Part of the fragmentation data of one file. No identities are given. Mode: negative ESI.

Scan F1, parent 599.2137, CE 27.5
59.0125 , 13 | 61.9870 , 36 | 97.0283 , 6 | 109.0284 , 19 | 123.0441 , 16 | 125.0234 , 16
137.0235 , 26 | 149.0235 , 7 | 151.0392 , 11 | 161.0600 , 5 | 165.0185 , 9 | 179.0344 , 7
203.0707 , 13 | 205.0499 , 9 | 245.0817 , 20 | 289.0718 , 100 | 290.0751 , 9 | 599.2148 , 17

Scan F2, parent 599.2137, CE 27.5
59.0125 , 6 | 61.9870 , 17 | 109.0283 , 17 | 123.0441 , 12 | 125.0234 , 14 | 137.0235 , 19
149.0233 , 6 | 151.0392 , 8 | 161.0238 , 6 | 161.0598 , 5 | 165.0185 , 7 | 179.0342 , 6
203.0708 , 11 | 205.0502 , 8 | 245.0817 , 16 | 289.0719 , 100 | 290.0753 , 9 | 599.2156 , 8

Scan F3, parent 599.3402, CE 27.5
61.9870 , 100

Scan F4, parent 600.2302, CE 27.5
61.9870 , 100

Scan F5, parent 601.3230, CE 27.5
59.0125 , 56 | 71.0125 , 53 | 83.0127 , 6 | 85.0282 , 9 | 87.0076 , 16 | 89.0232 , 58
101.0232 , 28 | 113.0233 , 27 | 119.0339 , 22 | 131.0339 , 4 | 143.0341 , 8 | 161.0448 , 9
179.0555 , 22 | 277.2172 , 100 | 278.2209 , 9 | 291.2332 , 7 | 323.0984 , 12 | 341.1091 , 39

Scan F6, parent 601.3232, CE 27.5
59.0125 , 100 | 61.9870 , 43 | 71.0126 , 17 | 85.0280 , 6 | 89.0230 , 5 | 101.0234 , 10
113.0232 , 6 | 125.0233 , 6 | 139.0389 , 7 | 161.0445 , 5 | 171.1021 , 7 | 209.1176 , 6
211.1335 , 7 | 225.1489 , 6 | 227.1284 , 34 | 313.0727 , 6 | 583.3119 , 10 | 601.3221 , 67

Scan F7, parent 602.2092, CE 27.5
61.9870 , 100

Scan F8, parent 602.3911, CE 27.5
61.9870 , 100 | 581.6180 , 4

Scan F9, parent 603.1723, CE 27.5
59.0126 , 8 | 61.9870 , 16 | 109.0285 , 19 | 117.0335 , 15 | 119.0492 , 60 | 123.0442 , 18
137.0237 , 13 | 145.0286 , 57 | 151.0393 , 12 | 163.0392 , 42 | 165.0186 , 15 | 175.0393 , 9
205.0499 , 11 | 277.1442 , 10 | 423.1811 , 9 | 441.1918 , 100 | 442.1954 , 12 | 603.1705 , 53

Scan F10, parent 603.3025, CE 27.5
59.0125 , 5 | 60.9917 , 11 | 87.0074 , 4 | 88.0027 , 13 | 88.9868 , 80 | 89.0232 , 100
96.9587 , 3

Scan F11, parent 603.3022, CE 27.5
59.0125 , 5 | 60.9918 , 5 | 87.0077 , 5 | 88.0028 , 11 | 88.9868 , 34 | 89.0232 , 100

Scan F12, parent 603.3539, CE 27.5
59.0125 , 100 | 277.2174 , 4

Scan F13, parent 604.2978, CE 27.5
61.9871 , 100

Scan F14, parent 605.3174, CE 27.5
59.0125 , 44 | 61.9870 , 100 | 71.0125 , 54 | 72.9918 , 6 | 73.0281 , 9 | 83.0126 , 5
85.0281 , 20 | 89.0232 , 49 | 96.9589 , 5 | 101.0232 , 40 | 113.0233 , 21 | 119.0340 , 13
125.0234 , 6 | 143.0340 , 7 | 161.0446 , 14 | 179.0553 , 38 | 221.0659 , 13 | 545.2957 , 25

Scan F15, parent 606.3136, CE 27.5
61.9870 , 100 | 125.0232 , 4

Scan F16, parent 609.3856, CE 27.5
59.0125 , 7 | 61.9870 , 14 | 71.0125 , 11 | 89.0232 , 6 | 101.0233 , 11 | 107.0127 , 7
113.0232 , 5 | 119.0491 , 12 | 151.0028 , 22 | 161.0447 , 14 | 267.1085 , 47 | 271.0258 , 5
271.0610 , 38 | 300.0276 , 8 | 301.0348 , 4 | 313.2380 , 6 | 359.2803 , 100 | 360.2836 , 14

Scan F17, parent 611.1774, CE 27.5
59.0126 , 5 | 61.9871 , 15 | 81.0333 , 11 | 83.0127 , 5 | 93.0334 , 7 | 105.0181 , 5
119.0493 , 10 | 123.0441 , 29 | 125.0234 , 20 | 149.0237 , 3 | 151.0027 , 4 | 160.0159 , 4
167.0342 , 70 | 175.0390 , 3 | 179.0343 , 10 | 209.0813 , 4 | 273.0768 , 100 | 274.0804 , 9

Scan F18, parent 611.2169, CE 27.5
59.0126 , 4 | 61.9870 , 49 | 120.9955 , 100

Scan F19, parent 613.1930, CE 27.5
57.0333 , 9 | 59.0126 , 13 | 61.9870 , 35 | 83.0126 , 9 | 107.0128 , 11 | 125.0235 , 100
149.0235 , 15 | 151.0029 , 38 | 153.0185 , 24 | 175.0393 , 13 | 177.0186 , 20 | 178.9979 , 16
181.0135 , 9 | 217.0501 , 8 | 275.0565 , 20 | 285.0404 , 64 | 299.0558 , 10 | 303.0510 , 69

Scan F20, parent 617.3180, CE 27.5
59.0125 , 6 | 61.9870 , 8 | 71.0126 , 5 | 83.0490 , 4 | 89.0233 , 3 | 101.0233 , 4
171.1018 , 100 | 172.1051 , 5 | 209.1177 , 89 | 210.1211 , 5 | 227.1284 , 11 | 253.0926 , 9

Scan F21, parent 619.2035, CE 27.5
59.0125 , 100 | 61.9871 , 4

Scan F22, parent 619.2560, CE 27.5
78.9577 , 9 | 152.9948 , 4 | 255.2327 , 7 | 415.1572 , 5 | 416.1647 , 17 | 417.1688 , 4
430.1799 , 5 | 459.1825 , 100 | 460.1859 , 19 | 473.1985 , 12 | 474.2032 , 6 | 518.1957 , 44
519.1965 , 8 | 532.2136 , 8 | 533.2193 , 85 | 534.2228 , 18 | 587.2308 , 6 | 619.2565 , 70

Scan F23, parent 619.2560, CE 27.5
416.1642 , 11 | 459.1826 , 98 | 460.1856 , 18 | 473.1978 , 15 | 474.2056 , 6 | 518.1960 , 47
519.1991 , 7 | 532.2089 , 11 | 533.2194 , 100 | 534.2225 , 19 | 587.2291 , 6 | 619.2559 , 82

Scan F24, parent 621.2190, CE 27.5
59.0125 , 9 | 61.9871 , 6 | 71.0125 , 9 | 85.0281 , 5 | 101.0233 , 5 | 109.0283 , 4
125.0234 , 5 | 137.0235 , 14 | 151.0027 , 16 | 165.0182 , 8 | 166.0263 , 54 | 181.0499 , 72
205.0500 , 4 | 387.1083 , 16 | 402.1314 , 7 | 417.1551 , 100 | 418.1583 , 13 | 561.2910 , 13

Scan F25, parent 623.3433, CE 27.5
59.0125 , 21 | 71.0125 , 23 | 73.0284 , 7 | 85.0284 , 8 | 87.0076 , 10 | 89.0233 , 11
101.0233 , 15 | 113.0234 , 11 | 235.0818 , 13 | 325.2531 , 7 | 343.2639 , 7 | 359.2588 , 11
369.2440 , 16 | 387.2541 , 63 | 388.2575 , 9 | 405.2648 , 53 | 406.2685 , 6 | 623.3437 , 100

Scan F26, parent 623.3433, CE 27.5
59.0126 , 17 | 71.0125 , 20 | 85.0282 , 7 | 87.0075 , 7 | 89.0232 , 15 | 101.0233 , 16
113.0231 , 7 | 145.0496 , 7 | 235.0824 , 14 | 309.2074 , 9 | 325.2543 , 6 | 343.2647 , 9
359.2596 , 9 | 369.2431 , 16 | 387.2541 , 59 | 388.2576 , 9 | 405.2646 , 42 | 623.3439 , 100

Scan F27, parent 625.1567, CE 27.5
57.0333 , 8 | 61.9870 , 29 | 83.0125 , 8 | 125.0234 , 52 | 151.0027 , 19 | 153.0185 , 10
161.0235 , 8 | 173.0600 , 10 | 178.9979 , 13 | 215.0708 , 14 | 259.0610 , 100 | 260.0643 , 7
267.1078 , 10 | 269.0453 , 9 | 283.0610 , 15 | 287.0562 , 65 | 375.2749 , 20 | 597.1617 , 20

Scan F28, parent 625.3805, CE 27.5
55.0176 , 3 | 57.0332 , 3 | 59.0126 , 18 | 61.9870 , 9 | 71.0126 , 24 | 73.0282 , 9
83.0126 , 6 | 85.0283 , 14 | 87.0075 , 2 | 89.0232 , 5 | 95.0128 , 3 | 99.0076 , 3
101.0233 , 18 | 111.0077 , 5 | 113.0233 , 9 | 161.0447 , 2 | 463.3277 , 11 | 625.3803 , 100

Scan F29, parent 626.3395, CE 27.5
61.9870 , 100

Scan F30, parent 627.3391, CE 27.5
57.0333 , 10 | 61.9870 , 12 | 71.0125 , 3 | 83.0126 , 12 | 123.0442 , 5 | 125.0234 , 100
149.0235 , 4 | 153.0551 , 3 | 357.2647 , 22

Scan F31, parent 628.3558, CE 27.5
61.9870 , 100

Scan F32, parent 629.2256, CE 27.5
59.0125 , 9 | 61.9870 , 31 | 120.9954 , 100 | 123.0443 , 6 | 150.0313 , 13 | 151.0028 , 6
151.0392 , 7 | 165.0548 , 11 | 181.0498 , 11 | 195.0651 , 6 | 251.0925 , 8 | 255.0293 , 10
284.0326 , 9 | 285.0402 , 11 | 419.1713 , 11 | 433.1501 , 8 | 593.1306 , 13 | 629.2221 , 11

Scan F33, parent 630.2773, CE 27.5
61.9870 , 100

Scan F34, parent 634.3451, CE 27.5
61.9870 , 100

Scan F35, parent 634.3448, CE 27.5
61.9871 , 100

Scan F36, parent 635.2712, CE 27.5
57.0333 , 15 | 59.0125 , 100 | 61.9870 , 7 | 71.0127 , 3 | 137.0236 , 3 | 151.0386 , 4
177.0548 , 4 | 187.0398 , 4 | 190.0621 , 4 | 202.1001 , 14 | 213.0558 , 3 | 217.1228 , 4
228.0798 , 4 | 243.1023 , 6 | 287.0935 , 6 | 335.1483 , 3 | 345.1332 , 4 | 421.7741 , 3

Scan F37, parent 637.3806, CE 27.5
59.0126 , 39 | 61.9870 , 40 | 71.0126 , 48 | 73.0283 , 18 | 83.0126 , 11 | 85.0282 , 23
89.0232 , 14 | 99.0075 , 8 | 101.0232 , 44 | 113.0233 , 18 | 145.0287 , 6 | 161.0448 , 10
195.0658 , 7 | 297.1194 , 10 | 357.2647 , 39 | 505.3385 , 100 | 506.3413 , 16 | 637.3868 , 73

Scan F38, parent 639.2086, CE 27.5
59.0126 , 5 | 61.9871 , 26 | 71.0126 , 10 | 93.0334 , 36 | 101.0234 , 9 | 109.0285 , 5
136.0157 , 28 | 137.0235 , 72 | 145.0285 , 5 | 151.0392 , 26 | 176.0471 , 7 | 191.0707 , 7
281.0668 , 100 | 282.0699 , 7 | 313.1072 , 6 | 327.1241 , 10 | 343.1187 , 20 | 639.2074 , 43

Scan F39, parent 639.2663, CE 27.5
69.9587 , 8 | 95.0489 , 5 | 97.0285 , 9 | 109.0285 , 25 | 123.0442 , 20 | 125.0235 , 22
137.0237 , 15 | 139.0388 , 5 | 151.0393 , 10 | 161.0603 , 6 | 179.0342 , 6 | 187.0393 , 4
188.0472 , 5 | 203.0706 , 14 | 205.0498 , 9 | 245.0815 , 20 | 289.0718 , 100 | 290.0753 , 9

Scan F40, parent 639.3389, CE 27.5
59.0126 , 62 | 61.9871 , 23 | 71.0126 , 20 | 87.0075 , 11 | 101.0232 , 10 | 145.0286 , 12
151.0029 , 23 | 161.0964 , 22 | 161.1327 , 10 | 175.0392 , 11 | 178.9982 , 11 | 187.1122 , 29
189.0916 , 18 | 205.1228 , 13 | 269.0455 , 11 | 301.0354 , 51 | 359.2803 , 20 | 639.3430 , 100

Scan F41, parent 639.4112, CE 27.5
59.0125 , 100 | 61.9870 , 6 | 194.9382 , 4 | 195.1381 , 3 | 209.1177 , 49 | 210.1219 , 4
227.1283 , 3 | 295.2275 , 40 | 343.0100 , 7 | 607.2573 , 5

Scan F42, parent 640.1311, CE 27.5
61.9870 , 100 | 285.0404 , 23 | 577.1353 , 9

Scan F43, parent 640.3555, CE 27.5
61.9870 , 100 | 137.0598 , 3 | 285.0405 , 6 | 359.2803 , 5

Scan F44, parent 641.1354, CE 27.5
139.0027 , 29 | 151.0027 , 54 | 154.9977 , 74 | 166.9973 , 38 | 178.9981 , 38 | 181.0493 , 34
191.0554 , 90 | 243.0299 , 31 | 255.0295 , 30 | 271.0248 , 58 | 285.0403 , 50 | 287.0200 , 56
301.0345 , 29 | 315.0147 , 100 | 332.0172 , 31 | 389.1603 , 29 | 419.1706 , 35 | 641.1414 , 93

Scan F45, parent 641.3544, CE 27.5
59.0125 , 5 | 183.1383 , 7 | 211.1334 , 100 | 212.1367 , 6 | 253.0924 , 5 | 447.2235 , 5

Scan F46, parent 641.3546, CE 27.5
183.1383 , 7 | 211.1334 , 100 | 212.1368 , 6 | 253.0927 , 4 | 447.2239 , 5

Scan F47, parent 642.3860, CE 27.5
61.9870 , 100

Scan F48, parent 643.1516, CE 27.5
107.0127 , 34 | 111.0076 , 26 | 125.0235 , 25 | 139.0028 , 27 | 151.0027 , 90 | 169.0133 , 38
178.9979 , 89 | 227.0351 , 24 | 231.0293 , 24 | 243.0300 , 25 | 255.0298 , 62 | 271.0246 , 32
273.0411 , 26 | 289.0348 , 26 | 299.0194 , 33 | 317.0300 , 100 | 625.1453 , 24 | 643.1497 , 62

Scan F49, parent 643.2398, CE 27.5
61.9871 , 25 | 71.0126 , 13 | 85.0282 , 5 | 93.0334 , 36 | 101.0233 , 9 | 109.0285 , 6
121.0285 , 12 | 122.0365 , 10 | 137.0235 , 73 | 147.0444 , 6 | 165.0550 , 17 | 179.0709 , 7
281.0668 , 100 | 282.0700 , 8 | 347.1494 , 11 | 361.1659 , 25 | 481.2195 , 10 | 643.2395 , 44

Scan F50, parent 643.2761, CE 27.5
59.0125 , 10 | 71.0125 , 6 | 83.0126 , 5 | 89.0232 , 4 | 97.0283 , 5 | 109.0284 , 9
121.0285 , 6 | 122.0363 , 12 | 123.0443 , 8 | 137.0235 , 31 | 149.0233 , 4 | 161.0603 , 4
164.0106 , 6 | 165.0185 , 41 | 203.0706 , 6 | 205.0501 , 10 | 419.2235 , 4 | 643.2759 , 100

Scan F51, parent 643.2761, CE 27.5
59.0125 , 10 | 71.0126 , 5 | 89.0232 , 4 | 97.0285 , 3 | 109.0284 , 7 | 121.0286 , 4
122.0365 , 8 | 123.0444 , 6 | 137.0235 , 26 | 149.0235 , 4 | 161.0600 , 4 | 164.0108 , 5
165.0186 , 35 | 179.0347 , 4 | 203.0708 , 7 | 205.0503 , 10 | 419.2252 , 4 | 643.2759 , 100

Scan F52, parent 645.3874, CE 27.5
59.0126 , 30 | 61.9870 , 47 | 71.0125 , 37 | 83.0490 , 35 | 85.0282 , 16 | 89.0232 , 17
101.0234 , 20 | 113.0235 , 12 | 127.0391 , 100 | 139.0755 , 43 | 165.0549 , 20 | 197.1176 , 17
209.1175 , 14 | 421.3322 , 15 | 517.3392 , 20 | 601.3964 , 63 | 602.4008 , 12 | 645.3873 , 40

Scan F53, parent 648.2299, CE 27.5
61.9870 , 100

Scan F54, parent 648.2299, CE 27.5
61.9870 , 100 | 423.1812 , 8

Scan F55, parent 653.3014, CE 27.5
78.9578 , 100 | 148.9999 , 5 | 285.1256 , 3 | 355.1675 , 3 | 447.1352 , 6 | 653.3011 , 56

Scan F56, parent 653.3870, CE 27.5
61.9870 , 100

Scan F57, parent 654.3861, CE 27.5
61.9870 , 100

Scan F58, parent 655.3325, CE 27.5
59.0125 , 100 | 61.9870 , 12 | 97.0285 , 5 | 141.0161 , 59 | 189.0227 , 3 | 209.1178 , 5
277.2165 , 5 | 535.2745 , 4 | 556.5778 , 3

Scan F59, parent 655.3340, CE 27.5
59.0125 , 57 | 61.9870 , 66 | 71.0125 , 22 | 88.9868 , 12 | 89.0231 , 15 | 101.0233 , 13
137.0234 , 14 | 137.0598 , 11 | 160.0157 , 23 | 161.0964 , 18 | 175.0393 , 28 | 187.1122 , 17
205.1230 , 15 | 209.1178 , 19 | 317.1027 , 14 | 337.0929 , 17 | 373.2595 , 30 | 655.3369 , 100

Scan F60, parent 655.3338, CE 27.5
59.0126 , 12 | 61.9871 , 48 | 71.0126 , 13 | 85.0283 , 9 | 93.0332 , 7 | 95.0128 , 5
101.0232 , 6 | 108.0206 , 100 | 109.0285 , 56 | 113.0236 , 5 | 123.0442 , 26 | 125.0233 , 5
137.0235 , 11 | 152.0107 , 88 | 153.0187 , 25 | 153.0549 , 30 | 209.1177 , 41 | 357.2651 , 30

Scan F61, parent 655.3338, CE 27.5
59.0125 , 43 | 61.9871 , 20 | 71.0126 , 12 | 87.0076 , 6 | 89.0233 , 10 | 101.0233 , 6
107.0491 , 8 | 125.0234 , 7 | 135.0444 , 5 | 161.0235 , 15 | 161.0964 , 16 | 161.1327 , 6
187.1121 , 20 | 189.0913 , 12 | 205.1227 , 9 | 223.0431 , 8 | 249.1130 , 10 | 655.3365 , 100

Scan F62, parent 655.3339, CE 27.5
59.0125 , 47 | 61.9870 , 100 | 71.0126 , 18 | 89.0232 , 11 | 101.0233 , 10 | 135.0442 , 17
151.0027 , 18 | 160.0158 , 19 | 161.0964 , 19 | 175.0393 , 18 | 187.1122 , 18 | 189.0914 , 12
205.1229 , 10 | 209.1178 , 19 | 317.1026 , 21 | 337.0929 , 25 | 359.2806 , 28 | 655.3348 , 100

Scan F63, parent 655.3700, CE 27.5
59.0126 , 12 | 61.9871 , 33 | 71.0125 , 10 | 93.0334 , 12 | 123.0440 , 20 | 135.0440 , 9
136.0520 , 33 | 137.0235 , 22 | 149.0600 , 8 | 153.0548 , 21 | 165.0914 , 21 | 209.1180 , 16
327.2180 , 11 | 373.2591 , 13 | 447.3107 , 13 | 493.3157 , 28 | 535.3112 , 12 | 655.3698 , 100

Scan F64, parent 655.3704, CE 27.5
61.9870 , 8 | 123.0441 , 86 | 124.0475 , 4 | 153.0549 , 100 | 154.0582 , 5 | 209.1179 , 5
357.2646 , 15 | 655.3705 , 3

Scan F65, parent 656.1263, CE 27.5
59.0126 , 19 | 61.9871 , 91 | 71.0125 , 7 | 123.0442 , 5 | 125.0236 , 5 | 145.0288 , 12
167.0342 , 5 | 227.0347 , 22 | 229.0499 , 5 | 255.0296 , 41 | 256.0352 , 6 | 257.0453 , 5
284.0327 , 63 | 285.0403 , 60 | 286.0440 , 6 | 299.0201 , 5 | 593.1302 , 100 | 594.1332 , 18

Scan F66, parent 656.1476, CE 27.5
61.9870 , 24 | 109.0285 , 4 | 125.0236 , 10 | 151.0028 , 4 | 161.0233 , 4 | 177.0183 , 4
227.0348 , 21 | 255.0297 , 38 | 256.0345 , 5 | 284.0328 , 73 | 285.0396 , 31 | 593.1514 , 100
594.1564 , 18

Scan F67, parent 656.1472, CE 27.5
61.9870 , 17 | 227.0345 , 15 | 229.0503 , 6 | 255.0298 , 27 | 256.0346 , 4 | 257.0456 , 4
284.0326 , 43 | 285.0401 , 61 | 286.0441 , 6 | 593.1509 , 100 | 594.1546 , 20

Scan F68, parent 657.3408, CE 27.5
61.9871 , 3 | 78.9578 , 4 | 135.0442 , 43 | 174.0678 , 15 | 175.0760 , 4 | 189.0916 , 4
258.1624 , 100 | 259.1657 , 10 | 273.1862 , 27 | 317.1758 , 46 | 318.1784 , 7 | 339.1570 , 6
657.3413 , 11

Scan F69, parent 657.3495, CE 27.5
59.0126 , 4 | 61.9870 , 9 | 71.0126 , 5 | 85.0282 , 4 | 108.0206 , 67 | 109.0285 , 36
123.0081 , 3 | 123.0440 , 4 | 137.0232 , 3 | 152.0107 , 56 | 153.0187 , 19 | 153.0548 , 8
209.1179 , 23 | 210.1213 , 11 | 211.1361 , 8 | 359.2802 , 24 | 360.2831 , 2 | 657.3491 , 100

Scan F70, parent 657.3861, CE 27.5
123.0441 , 79 | 153.0548 , 100 | 154.0582 , 4 | 209.1178 , 3 | 359.2802 , 10 | 657.3873 , 4

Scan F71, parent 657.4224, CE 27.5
59.0125 , 45 | 61.9870 , 19 | 71.0125 , 17 | 83.0490 , 5 | 85.0283 , 5 | 89.0232 , 13
101.0231 , 16 | 113.0236 , 7 | 125.0232 , 5 | 183.1384 , 6 | 209.1178 , 97 | 210.1211 , 6
211.1334 , 100 | 212.1373 , 8 | 227.1283 , 17 | 253.0928 , 12 | 347.1481 , 9 | 657.4218 , 82

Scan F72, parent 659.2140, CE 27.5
61.9871 , 25 | 109.0284 , 32 | 123.0442 , 18 | 125.0234 , 13 | 137.0235 , 29 | 139.0391 , 19
149.0236 , 19 | 151.0392 , 18 | 165.0185 , 10 | 191.0344 , 12 | 205.0501 , 17 | 215.0708 , 38
245.0817 , 11 | 257.0820 , 12 | 289.0719 , 60 | 301.0717 , 100 | 375.2743 , 11 | 659.2072 , 18

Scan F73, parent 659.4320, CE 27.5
59.0125 , 100

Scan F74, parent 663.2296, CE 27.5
57.0333 , 4 | 97.0284 , 7 | 109.0284 , 21 | 123.0440 , 15 | 125.0233 , 18 | 137.0235 , 9
139.0392 , 4 | 149.0234 , 4 | 151.0394 , 7 | 161.0600 , 5 | 165.0179 , 5 | 179.0341 , 5
187.0393 , 4 | 203.0706 , 12 | 205.0501 , 6 | 245.0816 , 18 | 289.0719 , 100 | 290.0745 , 8

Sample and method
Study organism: Cinnamomum camphora
MS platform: Q Exactive
Dataset: Reference metabolome of Cinnamomum camphora, several tissues, redundant spectra removed
